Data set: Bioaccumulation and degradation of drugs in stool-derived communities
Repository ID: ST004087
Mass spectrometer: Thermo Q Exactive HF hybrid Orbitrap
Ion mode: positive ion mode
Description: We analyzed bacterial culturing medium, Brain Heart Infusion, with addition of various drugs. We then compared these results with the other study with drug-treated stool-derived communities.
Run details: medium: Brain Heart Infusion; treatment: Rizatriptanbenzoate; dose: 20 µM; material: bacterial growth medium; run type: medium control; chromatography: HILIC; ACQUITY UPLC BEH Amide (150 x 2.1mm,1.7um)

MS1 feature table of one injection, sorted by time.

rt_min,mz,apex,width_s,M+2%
0.70,204.0868,1.4e6,3,-
0.70,309.1558,9.4e5,5,-
0.70,142.0864,4.2e5,5,-
0.70,236.9627,4.8e6,4,-
0.70,139.9880,1.2e6,21,-
0.70,241.0819,9.6e5,2,-
0.71,229.1548,1.9e6,6,-
0.71,384.3476,9.6e5,3,-
0.71,221.9681,8.9e5,6,-
0.71,547.2797,6.3e5,2,-
0.71,384.2494,6.0e5,3,-
0.71,260.9992,5.9e5,3,-
0.71,140.9958,5.6e5,14,-
0.72,173.1286,4.3e6,7,-
0.72,122.0966,3.1e6,5,-
0.72,128.0708,3.0e6,5,-
0.72,128.5139,2.7e6,3,-
0.72,207.1856,2.1e6,4,-
0.72,236.0951,1.1e6,6,-
0.72,213.1023,1.0e6,5,-
0.72,228.1579,8.4e5,2,-
0.72,191.1390,7.1e5,2,-
0.72,301.1761,5.5e5,3,-
0.72,141.0660,4.2e5,5,-
0.72,227.1391,4.5e6,7,-
0.72,168.0631,3.5e6,3,-
0.72,117.0060,2.3e6,5,-
0.72,199.9754,1.3e6,3,-
0.72,208.0970,1.1e6,4,-
0.72,163.0867,6.4e5,6,-
0.72,202.1076,5.8e5,5,-
0.72,194.0813,4.7e5,4,-
0.72,130.9666,4.1e5,2,-
0.72,309.1451,3.5e5,6,-
0.73,241.1699,1.4e6,6,-
0.73,263.9988,1.1e6,2,-
0.73,331.9153,8.3e5,2,-
0.73,278.0146,4.5e5,2,-
0.73,241.0270,3.8e5,2,-
0.73,282.1449,3.8e5,4,-
0.73,103.9561,3.3e5,7,-
0.74,79.0354,4.3e6,2,-
0.74,114.0552,2.3e6,4,-
0.74,201.1235,1.8e6,5,-
0.74,288.1343,9.1e5,2,-
0.74,143.0816,8.2e5,3,-
0.74,237.1233,7.9e5,5,-
0.74,132.0657,6.8e5,3,-
0.74,211.1443,6.3e5,9,-
0.74,537.5352,4.6e5,5,-
0.74,154.0476,4.6e5,1,-
0.74,266.1501,4.4e5,4,-
0.74,115.1232,3.6e5,5,-
0.74,156.0656,3.7e6,3,-
0.74,174.0762,2.4e6,3,-
0.74,158.0813,2.2e6,5,-
0.74,511.2557,1.1e6,4,-
0.74,111.0205,1.0e6,7,-
0.74,70.0657,7.0e5,11,-
0.74,112.0182,6.1e5,2,-
0.74,88.0761,5.9e5,10,-
0.75,220.9762,9.4e5,4,-
0.75,301.0484,9.0e5,4,-
0.75,198.1126,8.6e5,9,-
0.75,196.0581,7.2e5,3,-
0.75,296.0694,7.0e5,2,-
0.75,212.0918,6.9e5,7,-
0.75,439.1321,6.8e5,2,-
0.75,224.0118,6.8e5,17,-
0.76,227.1543,3.5e6,6,-
0.76,296.1354,9.9e5,5,-
0.76,342.0748,7.9e5,3,-
0.76,141.0740,7.7e5,9,-
0.76,97.0400,5.5e5,5,-
0.76,299.1603,3.8e5,2,-
0.76,226.0122,3.7e5,11,-
0.76,169.0761,4.4e6,4,-
0.76,184.9857,3.8e6,17,-
0.76,159.1129,1.6e6,5,-
0.76,291.1552,1.6e6,5,-
0.76,223.9885,7.5e5,12,-
0.76,184.0969,6.1e5,6,-
0.76,345.0791,4.0e5,2,-
0.76,305.8996,3.8e5,9,-
0.76,148.0605,3.7e5,10,-
0.77,186.9811,1.4e6,19,-
0.77,328.9156,1.3e6,8,-
0.77,247.1075,8.6e5,3,-
0.77,235.1079,7.6e5,7,-
0.77,359.2654,7.1e5,5,-
0.77,287.8889,6.4e5,10,-
0.77,122.0603,5.1e5,6,-
0.77,335.0326,4.6e5,7,-
0.77,473.1167,3.4e5,6,-
0.78,205.1701,4.1e6,6,-
0.78,180.9899,1.6e6,15,-
0.78,261.1447,8.8e5,7,-
0.78,252.1231,7.2e5,6,-
0.78,358.0568,6.6e5,5,-
0.78,269.1135,5.7e5,3,-
0.78,171.1129,4.5e5,5,-
0.78,176.0919,2.6e6,2,-
0.78,113.9640,1.5e6,24,-
0.78,97.9691,1.0e6,16,-
0.78,200.9958,9.7e5,12,-
0.78,339.1551,3.7e5,6,-
0.79,130.0864,2.0e6,6,-
0.79,257.1497,1.9e6,6,-
0.79,336.1897,1.2e6,5,-
0.79,180.1019,1.1e6,5,-
0.79,255.1340,8.6e5,7,-
0.79,238.1075,8.1e5,6,-
0.79,280.1809,4.7e5,2,-
0.79,236.0531,3.9e5,3,-
0.79,195.1229,3.8e5,23,-
0.79,303.1553,3.6e5,6,-
0.79,252.1344,3.5e5,7,-
0.79,283.1654,3.4e5,7,-
0.80,138.9954,2.5e6,16,-
0.80,197.0923,1.6e6,4,-
0.80,321.0697,1.4e6,3,-
0.80,317.0303,1.0e6,5,-
0.80,441.2711,9.8e5,7,-
0.80,211.1265,9.1e5,7,-
0.80,327.1552,8.2e5,4,-
0.80,234.1337,7.9e5,3,-
0.80,425.9729,6.1e5,5,-
0.80,396.2131,5.6e5,7,-
0.80,153.1023,4.6e5,7,-
0.80,110.5221,4.6e5,12,-
0.80,246.1338,4.6e5,7,-
0.80,455.2868,4.2e5,7,-
0.80,319.1402,3.3e5,4,-
0.80,110.0203,4.5e6,22,-
0.80,98.5124,2.7e6,24,-
0.80,110.0652,2.2e6,5,-
0.80,168.1133,1.7e6,3,-
0.80,493.2661,1.1e6,4,-
0.80,423.1036,9.9e5,4,-
0.80,210.1126,8.6e5,5,-
0.80,280.0430,8.6e5,4,-
0.80,194.1038,6.6e5,5,-
0.80,279.1333,6.4e5,9,-
0.80,81.0259,5.4e5,5,-
0.80,123.0968,4.3e5,4,-
0.80,306.2066,4.1e5,2,-
0.80,178.0863,3.5e5,5,-
0.81,159.9693,1.8e6,14,-
0.81,118.0654,1.8e6,41,-
0.81,437.1169,1.5e6,4,-
0.81,267.1323,5.7e5,3,-
0.81,366.2005,5.4e5,5,-
0.81,214.1068,4.3e5,10,-
0.82,271.1654,1.5e6,7,-
0.82,129.0660,8.4e5,4,-
0.82,464.1283,5.7e5,2,-
0.82,89.5072,5.5e5,16,-
0.82,200.0854,5.2e5,2,-
0.82,536.1059,4.1e5,2,-
0.82,152.1435,3.8e5,6,-
0.82,307.9788,3.7e5,4,-
0.82,268.1294,3.6e5,4,-
0.83,86.0969,4.1e6,3,-
0.83,245.1498,1.7e6,7,-
0.83,266.1653,1.3e6,7,-
0.83,277.1397,1.3e6,6,-
0.83,183.9891,1.2e6,15,-
0.83,113.0348,1.1e6,3,-
0.83,328.1769,6.7e5,5,-
0.83,187.1078,6.1e5,6,-
0.83,95.0608,6.0e5,9,-
0.83,252.0845,3.7e5,4,-
0.83,249.0059,3.6e5,2,-
0.83,192.0691,1.1e6,7,-
0.83,179.0792,3.8e5,5,-
0.84,480.1549,9.5e5,4,-
0.84,79.0353,7.1e5,2,-
0.84,255.1705,5.9e5,6,-
0.84,294.0537,5.4e5,5,-
0.85,344.2182,2.8e6,10,-
0.85,197.1109,2.2e6,6,-
0.85,299.0327,1.4e6,5,-
0.85,340.0591,8.7e5,5,-
0.85,254.1502,7.3e5,8,-
0.85,130.1592,6.8e5,5,-
0.85,192.0768,6.7e5,6,-
0.85,305.1132,5.0e5,7,-
0.85,288.1918,4.1e5,7,-
0.85,115.0869,1.7e6,5,-
0.85,326.0434,9.7e5,5,-
0.85,509.1814,9.0e5,4,-
0.85,239.1027,4.5e5,7,-
0.85,260.2011,4.3e5,3,-
0.85,285.1446,4.3e5,10,-
0.86,477.2436,1.5e6,2,-
0.86,328.0593,1.2e6,6,-
0.86,266.0904,1.1e6,3,-
0.86,466.1408,9.0e5,5,-
0.86,280.0376,7.0e5,4,-
0.86,283.1090,6.7e5,11,-
0.86,113.1076,6.3e5,9,-
0.86,223.1806,5.8e5,9,-
0.86,337.1396,5.7e5,5,-
0.86,241.1184,4.1e5,14,-
0.87,323.0803,1.9e6,6,10
0.87,285.0169,1.6e6,4,-
0.87,116.1436,1.5e6,16,-
0.87,252.1496,1.3e6,7,-
0.87,455.2619,1.1e6,4,-
0.87,481.1385,7.0e5,3,-
0.87,284.1007,5.1e5,6,-
0.87,579.1430,3.5e5,3,-
0.87,360.0189,3.3e5,5,-
0.87,99.0557,3.1e6,5,-
0.87,60.0450,2.7e6,19,-
0.87,172.0969,1.3e6,9,-
0.87,245.0941,1.1e6,7,-
0.87,398.0219,1.0e6,5,-
0.87,74.5247,6.9e5,6,-
0.87,139.0867,6.0e5,3,-
0.87,324.0935,4.6e5,3,-
0.88,268.1658,1.4e6,8,-
0.88,141.1023,1.1e6,4,-
0.88,74.5233,1.0e6,6,-
0.88,177.1388,9.3e5,9,-
0.88,274.1187,8.8e5,5,-
0.88,209.1287,8.4e5,6,-
0.88,369.0861,4.7e5,6,-
0.89,524.1808,1.3e6,4,-
0.89,152.0707,1.0e6,7,-
0.89,233.1034,8.5e5,5,-
0.89,127.0504,6.4e5,5,-
0.89,79.0094,6.2e5,2,-
0.89,491.2592,6.2e5,5,-
0.89,171.0766,3.8e5,5,-
0.89,79.0347,7.6e5,6,-
0.89,539.2397,5.9e5,3,-
0.89,179.0453,3.8e5,4,-
0.89,589.3344,3.5e5,6,-
0.90,243.1490,4.7e6,3,-
0.90,183.0953,3.0e6,5,-
0.90,197.1731,2.7e6,99,-
0.90,170.0814,1.9e6,7,-
0.90,257.1650,1.5e6,7,-
0.90,470.2617,1.5e6,5,-
0.90,154.1592,5.7e5,3,-
0.90,469.2776,4.3e5,6,-
0.90,467.2868,4.2e5,7,-
0.90,323.1272,3.8e5,9,-
0.91,61.0402,4.5e6,2,-
0.91,261.1271,3.7e6,11,-
0.91,114.0553,3.4e6,6,-
0.91,131.0817,1.9e6,6,-
0.91,379.1066,8.3e5,4,-
0.91,342.0752,5.9e5,8,-
0.91,249.1448,4.3e5,8,-
0.91,216.0770,4.3e5,7,-
0.91,487.2586,4.0e5,7,-
0.91,228.1959,3.3e5,12,-
0.91,338.0800,2.7e6,5,-
0.91,79.0245,8.6e5,5,-
0.91,485.2599,4.5e5,3,-
0.91,205.0903,3.5e5,5,-
0.91,148.0970,3.4e5,5,-
0.92,238.1340,1.5e6,7,-
0.92,238.1189,8.6e5,6,-
0.92,105.0702,7.9e5,7,-
0.92,277.1186,6.4e5,3,-
0.92,539.1802,4.6e5,4,-
0.92,153.0636,4.4e5,3,-
0.92,266.0518,3.9e5,6,-
0.92,565.5669,3.3e5,7,-
0.93,282.1199,2.2e6,5,-
0.93,186.1107,1.2e6,7,-
0.93,201.9912,1.2e6,4,-
0.93,249.1347,1.0e6,7,-
0.93,215.0699,9.8e5,4,-
0.93,538.1966,6.5e5,5,-
0.93,199.0871,6.3e5,9,-
0.93,270.0950,5.5e5,9,-
0.93,242.1630,3.5e5,6,-
0.93,149.0235,3.4e5,11,-
0.94,210.1145,1.1e6,5,-
0.94,163.0867,7.1e5,9,-
0.94,313.1436,5.2e5,40,-
0.94,144.0810,4.4e5,13,-
0.94,193.0880,4.3e5,4,-
0.94,516.1642,5.8e5,3,-
0.94,337.0961,3.8e5,8,-
0.95,81.0175,4.1e6,4,-
0.95,124.0395,2.4e6,2,-
0.95,295.1218,3.8e5,7,-
0.95,313.1762,3.6e5,10,-
0.95,501.1644,3.4e5,2,-
0.96,204.0869,3.7e6,7,-
0.96,182.0814,2.7e6,7,-
0.96,197.1287,2.6e6,12,-
0.96,158.1177,1.1e6,57,-
0.96,202.1075,8.7e5,5,-
0.96,249.1236,8.5e5,8,-
0.96,192.0879,8.0e5,5,-
0.96,258.0741,7.3e5,4,-
0.96,175.1232,5.7e5,6,-
0.96,164.0707,5.5e5,5,-
0.96,204.1233,4.3e6,5,-
0.96,116.0709,3.3e6,8,-
0.96,200.0919,1.2e6,9,-
0.96,315.0640,1.1e6,4,-
0.96,129.0661,7.7e5,7,-
0.96,515.1805,7.2e5,4,-
0.96,493.1483,4.6e5,3,-
0.96,483.2431,4.6e5,4,-
0.96,235.0867,3.4e5,3,-
0.97,294.1185,3.1e6,7,-
0.97,226.1268,1.3e6,11,-
0.97,144.1020,7.5e5,14,-
0.97,223.1443,6.5e5,4,-
0.97,485.2768,6.0e5,5,-
0.97,162.0762,6.0e5,4,-
0.97,262.1303,4.2e5,13,-
0.97,306.0274,3.8e5,3,-
0.98,226.0688,2.1e6,6,-
0.98,209.1650,1.6e6,13,-
0.98,244.1527,1.1e6,8,-
0.98,265.0008,9.7e5,3,-
0.98,200.1395,5.0e5,8,-
0.98,337.1760,3.6e5,11,-
0.98,100.0397,4.2e5,4,-
0.99,190.1076,3.0e6,6,8
0.99,205.0644,1.0e6,8,-
0.99,151.0425,8.2e5,4,-
0.99,231.9905,7.9e5,6,-
0.99,455.1229,6.1e5,6,-
1.00,255.0065,4.8e6,6,13
1.00,213.9799,3.2e6,6,-
1.00,280.1061,2.2e6,10,-
1.00,154.9904,1.9e6,10,-
1.00,505.2751,1.5e6,5,-
1.00,300.1921,1.2e6,9,-
1.00,414.0962,1.2e6,4,-
1.00,60.5369,7.9e5,10,-
1.00,133.0320,7.2e5,3,-
1.00,378.2011,7.1e5,9,-
1.00,371.0540,6.8e5,4,-
1.00,228.1237,6.1e5,12,-
1.00,483.2937,6.1e5,5,-
1.00,373.2449,6.0e5,9,-
1.00,60.5379,5.5e5,10,-
1.00,265.1179,5.5e5,11,-
1.00,146.0814,5.5e5,10,-
1.00,345.0384,5.1e5,5,-
1.00,107.0607,4.8e5,8,-
1.00,164.0742,4.4e5,4,-
1.00,236.1759,3.4e5,8,-
1.00,356.2183,3.5e6,6,-
1.00,169.0795,2.3e6,6,-
1.00,129.1025,2.3e6,5,-
1.00,257.1498,2.1e6,11,-
1.00,357.0382,1.7e6,6,-
1.00,287.2080,1.6e6,10,-
1.00,398.0649,1.4e6,5,-
1.00,85.0401,1.2e6,6,-
1.00,456.3185,9.2e5,8,-
1.00,174.0763,7.7e5,7,-
1.00,269.1498,7.6e5,8,-
1.00,413.1124,6.7e5,4,-
1.00,268.1181,5.9e5,6,-
1.00,233.0592,5.1e5,4,-
1.00,470.1701,4.7e5,4,-
1.00,273.0171,4.2e5,8,-
1.01,386.0648,9.6e5,5,-
1.01,291.9938,5.6e5,6,-
1.01,173.0923,4.9e5,6,-
1.01,368.1588,4.8e5,10,-
1.01,253.0112,4.1e5,5,-
1.01,353.1881,3.3e5,10,-
1.02,298.1164,1.6e6,6,-
1.02,224.1184,9.8e5,8,-
1.02,144.0657,6.6e5,10,-
1.02,127.0869,4.4e5,6,-
1.03,223.1079,5.3e5,7,-
1.03,278.1222,3.5e5,4,-
1.04,140.0707,2.6e6,15,-
1.04,259.1079,1.2e6,8,-
1.04,184.0971,1.2e6,4,-
1.04,345.1660,1.0e6,7,-
1.04,188.0918,6.6e5,4,-
1.04,154.0500,5.8e5,5,-
1.04,449.2166,5.7e5,5,-
1.04,243.1130,5.4e5,5,-
1.04,250.9674,3.5e5,6,-
1.04,433.2426,2.8e6,12,-
1.04,146.1177,2.6e6,4,-
1.04,449.2374,2.4e6,7,-
1.04,139.0503,1.5e6,4,-
1.04,236.1007,1.2e6,5,-
1.04,265.1912,9.7e5,6,-
1.04,212.1282,8.0e5,8,-
1.04,103.1314,7.7e5,25,-
1.04,165.1024,5.4e5,23,-
